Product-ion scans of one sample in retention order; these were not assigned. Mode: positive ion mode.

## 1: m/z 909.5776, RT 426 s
mz	Rel. Int.
125.0858	67
191.1684	65
226.9516	74
307.1059	74
529.3247	76
771.6661	65
863.5827	67
905.6016	88
907.5319	113
909.5740	999

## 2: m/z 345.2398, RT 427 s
mz	Rel. Int.
81.0711	65
105.0333	345
106.0309	54
163.0757	999
164.0793	203
165.0816	49
229.0915	63
287.2044	72
318.9556	88
345.2437	813

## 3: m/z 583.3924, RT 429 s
mz	Rel. Int.
81.0335	78
117.0923	122
181.0635	55
337.1153	99
449.3015	65
485.2972	57
534.5155	63
567.4485	75
581.4202	112
583.3989	999

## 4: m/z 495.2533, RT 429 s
mz	Rel. Int.
89.0601	86
177.1135	109
177.1534	86
205.0274	86
222.0504	86
226.9521	99
260.2061	104
283.1737	117
493.3166	203
495.2556	999

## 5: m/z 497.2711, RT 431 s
mz	Rel. Int.
142.9463	74
145.1063	45
365.1961	186
385.1430	89
441.2115	259
442.2113	75
494.5683	55
495.2565	334
495.3289	149
497.2732	999

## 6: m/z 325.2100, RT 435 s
mz	Rel. Int.
99.0852	999
112.1192	562
121.0633	749
147.1157	905
156.0700	624
204.0194	781
239.1738	687
243.1283	718
280.0985	936
323.1873	687

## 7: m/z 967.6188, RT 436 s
mz	Rel. Int.
149.0582	45
809.7496	48
921.6176	149
922.5769	50
922.6145	61
963.7032	76
965.0529	48
965.5159	54
965.6483	65
967.6146	999

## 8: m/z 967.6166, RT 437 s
mz	Rel. Int.
87.0453	60
325.2082	67
555.1931	40
585.5248	42
586.8964	37
587.1207	39
921.6260	58
922.6240	107
965.5483	49
967.6187	999

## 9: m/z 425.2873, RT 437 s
mz	Rel. Int.
97.1004	44
99.0822	26
104.9923	26
184.0873	25
199.0059	26
307.1563	30
323.2333	27
388.0097	40
407.3651	32
425.2899	999

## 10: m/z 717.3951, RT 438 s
mz	Rel. Int.
337.1044	999
338.1060	185
339.1113	34
403.2812	107

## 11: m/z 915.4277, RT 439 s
mz	Rel. Int.
179.0690	49
250.9104	36
259.0319	54
315.0999	127
527.2416	37
601.3096	999
602.3134	326
603.3225	103
677.9788	65
789.9911	85

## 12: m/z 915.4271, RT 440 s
mz	Rel. Int.
259.0334	39
315.0977	92
471.1797	35
527.2431	47
545.2506	40
601.3107	999
602.3144	316
603.3157	98
677.9731	39
789.9863	51

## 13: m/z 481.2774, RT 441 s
mz	Rel. Int.
120.0814	58
121.9931	62
133.0873	66
149.0677	99
207.1018	80
311.2141	70
336.1625	58
426.2320	88
479.2605	86
481.2768	999

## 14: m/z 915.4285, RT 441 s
mz	Rel. Int.
315.0979	149
499.2444	49
528.2453	47
545.2445	78
565.9620	81
601.3137	999
602.3185	318
603.3201	106
789.9949	85
911.6217	86

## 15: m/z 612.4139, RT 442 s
mz	Rel. Int.
121.1025	55
429.3900	40
522.6787	41
609.3290	80
609.4105	47
609.9359	48
610.3228	58
610.3982	48
610.4628	52
612.4158	999

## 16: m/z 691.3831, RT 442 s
mz	Rel. Int.
226.9558	82
256.1639	56
337.1052	999
338.1049	136
339.1259	57
377.2690	61
552.5374	52
687.4509	85
688.4594	56
689.4355	72

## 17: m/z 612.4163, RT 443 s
mz	Rel. Int.
81.0279	24
117.0881	26
200.9485	24
575.3511	32
608.8679	51
609.3112	62
609.3832	53
609.4451	28
609.9427	32
612.4156	999

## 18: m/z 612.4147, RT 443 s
mz	Rel. Int.
117.0904	20
175.1319	17
186.1236	34
233.1722	21
575.3246	15
609.3416	17
609.4696	20
609.9224	39
610.4247	33
612.4147	999

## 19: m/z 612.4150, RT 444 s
mz	Rel. Int.
117.0902	26
186.1296	25
215.1461	38
233.1773	21
244.1696	41
601.4241	32
608.8706	24
609.3659	24
609.9272	30
612.4155	999

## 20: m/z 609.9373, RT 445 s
mz	Rel. Int.
200.9537	257
233.1754	158
336.9323	144
564.3622	176
569.8493	137
601.4236	186
607.3647	141
607.4625	204
608.3644	999
609.9418	211

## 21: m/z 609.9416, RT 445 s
mz	Rel. Int.
117.0917	999
175.1313	263
186.1242	315
215.1493	258
226.9531	253
233.1701	488
302.2138	382
575.3295	368
608.3226	263
608.3741	679

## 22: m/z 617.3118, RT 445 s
mz	Rel. Int.
195.0620	102
338.1156	141
483.3965	109
539.2534	112
613.4307	134
613.9233	352
613.9841	119
614.4329	399
615.4657	311
617.3096	999

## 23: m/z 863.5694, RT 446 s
mz	Rel. Int.
148.0882	96
175.1365	93
216.9251	128
384.3078	96
619.3813	109
817.5566	131
859.6342	115
861.3170	96
861.4907	141
863.5770	999

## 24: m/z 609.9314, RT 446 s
mz	Rel. Int.
90.9772	184
117.0894	770
175.1341	208
186.1245	300
244.1663	374
273.1935	205
302.2131	275
601.4248	233
608.3687	999
609.9355	357

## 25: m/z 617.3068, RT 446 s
mz	Rel. Int.
259.0335	112
315.1017	224
613.4168	215
613.9200	804
614.4014	133
614.4482	159
615.2916	144
615.4147	168
615.4534	180
617.3091	999

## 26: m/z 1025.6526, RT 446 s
mz	Rel. Int.
158.9640	77
173.0868	49
175.0369	42
226.9486	77
653.9115	45
702.9648	42
882.5151	56
979.6586	93
1021.6830	47
1025.6588	999

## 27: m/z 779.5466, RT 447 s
mz	Rel. Int.
175.1093	119
337.1210	140
694.0137	143
708.4361	205
775.5108	245
775.6119	126
776.4807	215
776.5734	123
777.5087	153
779.5527	999

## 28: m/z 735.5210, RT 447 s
mz	Rel. Int.
169.0217	41
208.1489	43
415.2292	52
516.9196	41
717.3366	42
731.4830	80
732.4417	51
732.5225	108
733.4617	84
735.5239	999

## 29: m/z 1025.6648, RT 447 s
mz	Rel. Int.
87.0436	90
128.9645	41
330.2575	40
337.1105	44
979.6470	42
980.6635	117
993.4210	52
999.4726	51
1021.7216	41
1025.6627	999

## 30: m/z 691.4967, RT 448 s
mz	Rel. Int.
220.1402	58
333.1457	69
337.0901	67
365.1408	100
550.5192	73
555.2764	56
663.3890	58
689.3729	65
689.4189	65
691.4958	999

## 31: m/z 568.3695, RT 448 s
mz	Rel. Int.
110.0739	117
158.9699	114
207.1057	114
269.1382	104
299.1440	111
345.7429	101
446.3069	107
565.3481	225
566.3994	180
568.3706	999

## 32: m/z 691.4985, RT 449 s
mz	Rel. Int.
206.1433	78
226.9483	88
337.1031	153
438.2837	78
575.4001	74
685.4269	174
685.9257	98
688.4853	74
689.3686	76
691.4980	999

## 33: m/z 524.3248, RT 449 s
mz	Rel. Int.
124.0851	90
164.1429	87
200.1192	84
277.1799	116
403.2871	142
501.8223	87
508.4637	107
509.4153	122
522.6000	206
524.3285	999

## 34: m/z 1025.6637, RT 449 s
mz	Rel. Int.
330.1557	48
400.9084	47
532.6031	54
617.3247	60
718.1817	56
799.4969	47
979.6663	126
980.6571	96
1022.7293	51
1025.6604	999

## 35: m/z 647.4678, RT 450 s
mz	Rel. Int.
99.0773	34
128.9537	78
131.0887	37
185.8880	34
215.1286	34
221.1246	36
337.1026	659
338.1050	146
641.4044	91
647.4671	999

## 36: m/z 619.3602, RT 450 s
mz	Rel. Int.
81.0695	70
144.0792	82
226.9513	102
434.3036	76
443.3498	66
482.3683	74
617.3793	84
617.4177	92
617.4666	176
619.3630	999

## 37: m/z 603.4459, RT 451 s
mz	Rel. Int.
115.0756	55
117.0941	54
175.1303	92
296.1183	56
365.1338	68
440.3177	54
505.3393	52
597.3789	56
601.3251	55
603.4431	999

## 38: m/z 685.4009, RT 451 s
mz	Rel. Int.
153.1287	127
175.1119	104
245.1420	101
261.1824	146
319.1186	107
401.2563	104
665.0820	107
682.4528	179
683.4481	208
685.4044	999

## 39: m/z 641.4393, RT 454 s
mz	Rel. Int.
117.0961	37
157.1044	34
164.9308	46
186.1256	76
226.9495	35
325.1987	68
337.1129	79
345.2101	41
639.4118	47
641.4363	999

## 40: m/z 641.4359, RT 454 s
mz	Rel. Int.
117.0901	59
244.1562	27
325.1961	29
437.1964	35
630.4334	27
635.0432	26
638.8721	29
638.9933	43
639.4012	75
641.4349	999

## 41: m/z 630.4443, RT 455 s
mz	Rel. Int.
117.0915	591
175.1322	599
215.1468	739
319.1805	347
389.2417	374
597.3640	565
597.8568	426
598.3456	574
627.4137	999
628.3759	365

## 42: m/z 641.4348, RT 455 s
mz	Rel. Int.
117.0883	28
215.1479	26
244.1654	39
325.1935	26
337.1034	26
365.1358	15
575.8360	15
638.9561	22
639.4560	27
641.4366	999

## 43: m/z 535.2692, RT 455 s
mz	Rel. Int.
420.2137	115
433.2067	110
435.2204	170
447.2225	146
493.3131	112
507.2775	217
509.2877	131
532.3718	115
533.3659	157
535.2765	999

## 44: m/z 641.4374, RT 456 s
mz	Rel. Int.
117.0930	21
175.1329	30
302.2180	17
325.1978	26
337.1073	26
357.2836	15
638.4091	14
638.9578	52
639.4592	37
641.4363	999

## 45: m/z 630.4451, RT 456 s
mz	Rel. Int.
117.0910	999
118.0927	354
175.1350	397
186.1265	465
215.1463	414
233.1777	469
244.1668	427
273.1901	384
597.8469	418
619.9011	329

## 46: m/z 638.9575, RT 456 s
mz	Rel. Int.
81.0305	616
117.0877	446
137.1454	384
175.1317	731
197.0781	401
215.1456	999
233.1744	544
302.2038	384
325.1918	500
630.4478	535

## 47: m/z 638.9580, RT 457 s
mz	Rel. Int.
175.1324	601
186.1251	613
215.1503	522
244.1730	601
273.1833	999
325.2017	579
337.1054	988
630.4390	568
637.3912	738
638.9673	919

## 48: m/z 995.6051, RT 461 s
mz	Rel. Int.
237.1020	25
327.2314	19
445.3233	21
446.3247	24
478.2259	23
480.1311	26
590.8325	20
861.0551	23
992.9562	21
995.6016	999

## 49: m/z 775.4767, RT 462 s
mz	Rel. Int.
313.2326	35
327.2264	24
337.1021	30
369.2296	28
401.2867	25
445.3049	33
619.4412	25
773.4532	45
773.5587	40
775.4717	999

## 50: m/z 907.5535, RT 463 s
mz	Rel. Int.
283.2743	17
313.2393	20
327.2281	33
719.6531	17
820.5657	20
837.5978	21
863.5811	18
903.6129	21
904.5488	35
907.5499	999

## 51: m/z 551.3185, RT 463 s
mz	Rel. Int.
247.1866	76
299.3577	87
316.7147	106
317.2333	84
449.2548	104
450.2534	112
483.2841	118
495.2715	118
549.3815	504
551.3203	999

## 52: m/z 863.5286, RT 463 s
mz	Rel. Int.
231.0661	16
297.2720	22
533.3591	19
551.3204	73
552.3010	23
795.7965	16
859.6189	21
861.5732	16
861.6431	17
863.5250	999

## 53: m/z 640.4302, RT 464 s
mz	Rel. Int.
115.0741	47
117.0925	35
185.1120	35
244.1658	35
272.1815	39
337.0936	55
387.2319	33
637.3971	59
638.4415	47
640.4270	999

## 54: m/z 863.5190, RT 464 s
mz	Rel. Int.
286.8479	20
292.3065	20
401.3045	23
490.3618	21
503.2361	25
603.3469	20
630.2778	20
707.4903	20
860.5546	21
863.5245	999

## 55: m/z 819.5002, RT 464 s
mz	Rel. Int.
85.1014	40
177.1121	25
306.2459	27
401.2961	36
438.7971	28
497.2787	28
503.2367	31
817.1860	26
817.5763	50
819.4968	999

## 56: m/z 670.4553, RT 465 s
mz	Rel. Int.
227.1237	49
328.2378	51
365.1386	53
463.1913	46
640.4105	43
667.5134	60
668.4681	53
668.5136	79
668.5768	54
670.4552	999

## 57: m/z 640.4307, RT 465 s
mz	Rel. Int.
325.2005	98
338.1116	62
629.3426	59
637.3926	140
637.4509	57
637.5071	59
637.8961	105
638.4599	62
638.5284	97
640.4280	999

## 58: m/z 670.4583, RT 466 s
mz	Rel. Int.
175.1319	39
226.9472	32
302.2120	32
337.0985	23
522.6962	24
659.4794	26
667.5024	30
667.9836	26
668.4712	67
670.4578	999

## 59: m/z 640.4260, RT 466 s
mz	Rel. Int.
226.9508	114
272.1862	67
283.2794	56
322.8875	65
325.2006	55
595.3156	65
637.3944	73
637.4321	59
637.9177	120
640.4290	999

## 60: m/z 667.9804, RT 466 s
mz	Rel. Int.
117.0942	632
209.9197	557
215.1381	417
244.1640	493
328.2514	493
331.2376	455
447.2933	999
523.4845	430
665.4155	797
665.5422	443

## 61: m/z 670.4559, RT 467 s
mz	Rel. Int.
175.1349	17
244.1647	18
317.1490	19
563.3909	23
667.3138	15
667.5000	19
667.9841	40
668.4838	27
668.9477	22
670.4582	999

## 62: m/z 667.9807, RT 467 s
mz	Rel. Int.
115.0767	640
117.0919	582
119.0955	378
273.1862	475
626.4302	398
663.4304	359
665.3862	437
665.4479	999
666.4078	378
667.9787	815

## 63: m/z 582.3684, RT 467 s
mz	Rel. Int.
101.0595	52
184.8855	44
222.1518	49
323.7275	46
559.3506	70
575.3713	48
579.4946	55
580.3011	49
580.3783	63
582.3675	999

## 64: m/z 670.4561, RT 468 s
mz	Rel. Int.
175.1323	24
176.1376	12
255.1546	14
273.1886	11
476.8427	10
621.4232	15
667.5007	22
667.9767	11
668.4764	34
670.4573	999

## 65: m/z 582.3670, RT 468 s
mz	Rel. Int.
81.0309	37
87.0452	105
198.0856	30
203.1287	26
368.2259	41
523.3552	28
559.8743	37
560.3162	28
580.3850	39
582.3687	999

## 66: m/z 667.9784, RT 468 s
mz	Rel. Int.
157.0836	253
175.1346	443
186.1237	438
233.1731	314
273.1868	460
563.3583	236
654.1044	236
660.4786	281
665.4429	584
667.9757	999

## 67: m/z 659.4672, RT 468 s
mz	Rel. Int.
115.0791	213
117.0920	999
175.1323	216
186.1245	365
215.1429	199
226.9545	130
233.1794	118
273.1866	145
447.2908	162
657.4377	193

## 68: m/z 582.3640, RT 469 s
mz	Rel. Int.
87.0449	108
97.0329	30
181.1235	33
226.9539	33
424.4841	30
554.9745	29
579.3762	36
579.8864	96
580.3633	33
582.3699	999

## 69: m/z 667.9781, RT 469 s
mz	Rel. Int.
117.0905	782
175.1297	622
226.9499	468
244.1651	552
505.3395	384
659.4777	363
659.9636	517
665.4345	552
666.4121	713
667.9708	999

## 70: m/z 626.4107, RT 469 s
mz	Rel. Int.
183.0608	54
185.1168	58
203.1300	84
218.9067	60
301.2149	64
615.9589	93
624.2927	84
624.4080	56
624.6036	94
626.4145	999

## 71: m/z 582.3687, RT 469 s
mz	Rel. Int.
87.0433	122
200.1182	35
226.9555	29
337.1081	25
397.3887	23
487.2885	26
545.3664	27
579.8895	74
580.4045	26
582.3703	999

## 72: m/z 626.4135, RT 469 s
mz	Rel. Int.
87.0433	62
200.1205	66
216.9213	90
226.9483	58
229.1441	125
313.2198	51
371.2506	58
505.1792	53
623.9352	185
626.4118	999

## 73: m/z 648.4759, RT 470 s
mz	Rel. Int.
117.0902	109
175.1317	117
204.1505	35
233.1732	60
337.1050	999
338.1057	89
645.4205	48
645.4485	45
645.4874	36
646.4932	45

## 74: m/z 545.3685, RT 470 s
mz	Rel. Int.
81.0325	98
81.0704	101
246.1342	88
254.9905	94
337.1058	189
338.1033	140
474.9241	104
543.1821	101
543.4109	358
545.3669	999

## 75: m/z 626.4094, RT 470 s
mz	Rel. Int.
87.0454	66
216.9256	58
226.9582	66
229.1420	73
311.2945	61
623.4518	137
623.8810	58
624.4022	68
624.6258	82
626.4089	999

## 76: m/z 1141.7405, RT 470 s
mz	Rel. Int.
87.0412	114
169.1033	64
219.1436	69
226.9516	229
337.0994	79
352.9088	64
416.8894	69
549.4237	64
1096.7184	116
1141.7400	999

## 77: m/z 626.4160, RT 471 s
mz	Rel. Int.
226.9495	85
261.1087	81
303.2673	55
590.3940	55
603.4077	108
604.4162	58
623.4376	90
624.5505	65
624.5842	113
626.4124	999

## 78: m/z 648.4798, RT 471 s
mz	Rel. Int.
108.0859	73
117.0906	177
137.1076	105
175.1324	89
204.1573	64
233.1802	111
234.0461	64
337.1044	999
338.1070	194
645.4865	107

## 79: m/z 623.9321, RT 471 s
mz	Rel. Int.
200.1214	438
203.1206	248
216.9241	277
261.1052	284
340.3560	343
349.8369	248
620.3889	321
620.4413	343
621.4252	999
622.4131	532

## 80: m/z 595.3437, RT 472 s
mz	Rel. Int.
90.9787	85
111.0821	82
140.0815	97
233.0745	128
254.9805	82
312.3234	88
413.2198	171
546.4012	110
593.3699	253
595.3514	999

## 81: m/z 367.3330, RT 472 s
mz	Rel. Int.
243.0999	27
365.1354	999

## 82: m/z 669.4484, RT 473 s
mz	Rel. Int.
115.0736	56
157.1215	71
233.1745	61
273.1906	98
302.2072	129
389.2487	58
621.4140	71
666.4475	88
667.4008	57
669.4493	999

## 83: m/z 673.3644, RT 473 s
mz	Rel. Int.
337.1034	29
669.4424	55
669.9551	121
670.1119	23
670.4580	999
670.9596	875
671.3939	31
671.4593	450
671.5560	25
673.3602	51

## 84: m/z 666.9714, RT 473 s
mz	Rel. Int.
87.0434	490
115.0764	999
200.9460	599
244.1604	519
503.3234	470
621.4279	529
635.5151	470
663.4687	549
664.6330	689
665.4445	769

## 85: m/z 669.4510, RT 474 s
mz	Rel. Int.
117.0899	73
175.1328	79
226.9534	78
233.1658	63
273.1916	40
407.2107	42
535.8503	42
659.9655	43
666.9803	54
669.4498	999

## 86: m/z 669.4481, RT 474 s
mz	Rel. Int.
214.1369	79
215.1476	56
337.0680	40
353.0155	24
389.7754	27
666.4337	66
666.9506	51
667.0834	42
667.4908	74
669.4487	999

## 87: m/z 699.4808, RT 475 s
mz	Rel. Int.
90.9755	123
158.9644	145
186.9152	120
226.9577	194
337.1037	716
430.9207	98
669.4378	114
669.9518	148
696.4175	154
699.4872	999

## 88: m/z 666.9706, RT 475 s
mz	Rel. Int.
158.9655	517
186.1144	586
215.1438	586
357.2569	482
362.9305	700
557.4674	539
663.4614	999
663.9493	586
664.4650	850
665.4353	861

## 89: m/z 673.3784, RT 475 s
mz	Rel. Int.
226.9509	50
358.8156	38
365.1343	56
669.4489	241
669.6530	42
669.9500	849
670.4564	999
670.9586	872
671.4562	247
671.5636	50

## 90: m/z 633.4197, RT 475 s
mz	Rel. Int.
90.9736	137
158.9581	233
184.8869	105
226.9532	271
301.1252	118
337.1060	128
362.9269	169
430.9182	214
631.3919	188
633.4160	999

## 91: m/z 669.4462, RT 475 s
mz	Rel. Int.
117.0898	51
140.0681	27
226.9512	34
243.1620	39
563.3950	30
636.1346	27
666.4230	58
667.4686	58
667.7827	26
669.4484	999

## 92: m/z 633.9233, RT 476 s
mz	Rel. Int.
90.9760	322
184.8899	213
226.9474	812
362.9271	999
422.2175	226
430.9198	226
576.6724	309
626.9110	219
632.4071	348
633.9247	664

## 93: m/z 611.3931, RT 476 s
mz	Rel. Int.
87.0460	129
226.9518	133
229.1467	107
234.1871	92
474.3792	87
508.2854	95
598.4218	87
608.3824	179
608.8624	90
611.3920	999

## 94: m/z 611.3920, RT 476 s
mz	Rel. Int.
87.0457	153
226.9483	61
337.1035	71
433.3849	56
608.8598	68
608.9124	61
609.0213	54
609.3342	54
609.4323	85
611.3906	999

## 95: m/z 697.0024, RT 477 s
mz	Rel. Int.
101.0608	400
117.0921	912
132.9865	400
158.9621	512
175.1338	662
226.9501	799
337.1038	999
338.1072	549
352.2590	400
697.0013	699

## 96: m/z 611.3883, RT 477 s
mz	Rel. Int.
87.0409	68
200.1267	44
226.9464	33
229.1441	31
336.9308	67
576.4853	29
608.8749	40
608.9208	46
609.4048	117
611.3873	999

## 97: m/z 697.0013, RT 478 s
mz	Rel. Int.
117.0910	683
175.1361	421
233.1761	452
309.1982	442
313.2010	558
337.1006	431
452.2531	484
673.6687	379
693.4515	463
697.0013	999

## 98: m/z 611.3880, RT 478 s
mz	Rel. Int.
87.0442	52
200.1195	32
336.9331	29
404.9134	26
588.3799	36
608.8665	30
608.9188	51
609.4144	46
609.4484	37
611.3912	999

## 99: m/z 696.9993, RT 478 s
mz	Rel. Int.
117.0914	599
157.0999	507
203.1388	335
215.1435	557
226.9515	357
233.1742	721
678.5795	385
693.4402	371
695.4445	400
697.0042	999

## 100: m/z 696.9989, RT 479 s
mz	Rel. Int.
117.0904	999
186.1279	202
215.1459	233
313.2020	412
337.1046	578
563.3818	197
621.4232	206
679.4808	264
695.3930	197
697.0048	452

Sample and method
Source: Homo sapiens
Instrument: maXis
Material: feces
Dataset: Danone fermentation study
Tags: fecal, fermentation, fermented foods
Accession: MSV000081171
